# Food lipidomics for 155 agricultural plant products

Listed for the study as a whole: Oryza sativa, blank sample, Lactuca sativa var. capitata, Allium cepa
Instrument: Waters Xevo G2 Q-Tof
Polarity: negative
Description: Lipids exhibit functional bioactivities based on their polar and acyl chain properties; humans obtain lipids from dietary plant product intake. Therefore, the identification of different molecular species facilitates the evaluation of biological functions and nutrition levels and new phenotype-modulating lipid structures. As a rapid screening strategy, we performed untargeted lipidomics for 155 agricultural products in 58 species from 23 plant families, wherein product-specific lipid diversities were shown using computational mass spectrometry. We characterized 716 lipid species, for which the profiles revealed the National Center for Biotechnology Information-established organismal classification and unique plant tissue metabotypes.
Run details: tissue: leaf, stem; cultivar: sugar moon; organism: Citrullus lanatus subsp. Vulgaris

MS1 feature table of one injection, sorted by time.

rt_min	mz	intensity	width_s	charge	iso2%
6.17	589.5284	5.4e2	5	-	-
6.17	1058.7492	3.8e2	5	-	-
6.17	716.6188	2.7e2	4	-	-
6.17	912.7020	2.0e2	3	-	-
6.17	768.6806	2.0e2	3	-	-
6.19	807.6278	7.0e2	5	-	-
6.19	741.6416	3.8e2	6	-	-
6.19	799.6640	1.9e2	3	-	-
6.20	937.5377	6.6e2	8	-	-
6.20	793.6736	4.4e2	3	-	-
6.20	797.6720	2.8e2	5	-	-
6.20	757.6793	2.4e2	3	-	-
6.21	792.6900	6.2e2	3	-	-
6.21	877.6587	4.1e2	7	-	-
6.21	794.6707	4.0e2	5	-	-
6.21	844.5532	2.5e2	3	-	-
6.21	1057.7794	2.4e2	5	-	-
6.21	914.6923	1.9e2	4	-	-
6.22	826.6434	7.1e2	2	-	-
6.22	761.5895	6.7e2	3	-	-
6.22	142.8824	3.7e2	3	-	-
6.22	838.6254	3.0e2	2	-	-
6.22	136.0512	2.6e2	10	-	-
6.23	840.5664	3.5e2	5	-	-
6.23	1439.8951	3.1e2	3	-	-
6.23	898.6621	2.6e2	5	-	-
6.23	876.6635	6.5e2	6	-	-
6.23	898.7318	3.0e2	3	-	-
6.24	299.2015	6.9e2	2	-	-
6.24	792.6792	3.5e2	1	-	-
6.24	806.6218	4.7e2	1	-	-
6.24	807.6071	4.2e2	4	-	-
6.24	861.6843	4.0e2	2	-	-
6.24	952.5265	2.2e2	1	-	-
6.24	320.7210	1.9e2	3	-	-
6.25	1102.7788	6.3e2	4	-	-
6.25	750.6231	3.9e2	1	-	-
6.25	1059.7279	2.9e2	1	-	-
6.25	959.7406	2.9e2	3	-	-
6.25	928.6944	2.6e2	2	-	-
6.25	134.8958	2.6e2	2	-	-
6.26	961.7313	7.1e2	2	-	-
6.26	911.6854	6.4e2	3	-	-
6.26	854.6746	4.3e2	2	-	-
6.26	1092.7392	3.9e2	5	-	-
6.26	1118.7459	3.3e2	4	-	-
6.26	928.6703	3.0e2	2	-	-
6.26	106.0420	2.4e2	2	-	-
6.26	671.4658	7.0e2	5	-	-
6.26	670.4593	6.4e2	5	-	-
6.26	299.2013	5.0e2	2	-	-
6.26	137.0328	2.0e2	3	-	-
6.27	785.6044	6.4e2	2	-	-
6.27	1091.7473	5.0e2	3	-	-
6.27	1032.7674	3.9e2	2	-	-
6.27	938.6320	3.2e2	2	-	-
6.27	786.5943	3.2e2	3	-	-
6.27	1114.7674	2.8e2	2	-	-
6.27	107.0269	2.2e2	3	-	-
6.27	951.4944	2.1e2	2	-	-
6.27	693.4522	7.0e2	11	-	-
6.27	1103.7664	3.7e2	1	-	-
6.27	915.6674	2.3e2	3	-	-
6.28	180.8416	6.0e2	8	-	-
6.28	123.0579	5.6e2	1	-	-
6.28	887.6940	5.1e2	5	-	-
6.28	902.6726	3.8e2	2	-	-
6.28	878.6680	1.9e2	2	-	-
6.29	938.5500	4.3e2	2	-	-
6.29	694.4632	4.3e2	2	-	-
6.29	106.0401	3.2e2	1	-	-
6.29	144.8787	2.8e2	3	-	-
6.29	124.0538	2.6e2	6	-	-
6.29	1094.7413	2.4e2	3	-	-
6.29	825.6361	2.7e2	2	-	-
6.29	1113.7637	2.6e2	2	-	-
6.29	110.0411	2.1e2	2	-	-
6.29	875.6570	5.4e2	6	-	-
6.29	764.6144	4.0e2	2	-	-
6.29	826.6343	3.9e2	3	-	-
6.29	320.7151	2.9e2	8	-	-
6.29	951.5239	2.4e2	2	-	-
6.29	159.9775	2.0e2	3	-	-
6.30	115.9232	2.8e2	3	-	-
6.30	187.9446	2.3e2	4	-	-
6.30	750.6209	2.2e2	3	-	-
6.31	144.9222	1.9e2	7	-	-
6.32	199.8078	7.3e2	2	-	-
6.32	871.6371	4.3e2	3	-	-
6.32	142.8832	3.2e2	5	-	-
6.32	146.9678	1.9e2	3	-	-
6.33	219.8444	5.1e2	5	-	-
6.33	614.2991	2.2e2	4	-	-
6.34	711.6695	3.3e2	3	-	-
6.34	101.9333	3.1e2	5	-	-
6.34	800.5345	2.0e2	6	-	-
6.35	116.9294	2.1e2	4	-	-
6.36	1047.7220	3.4e2	4	1	109
6.36	1075.7406	2.8e2	5	-	-
6.36	871.6634	2.7e2	3	-	-
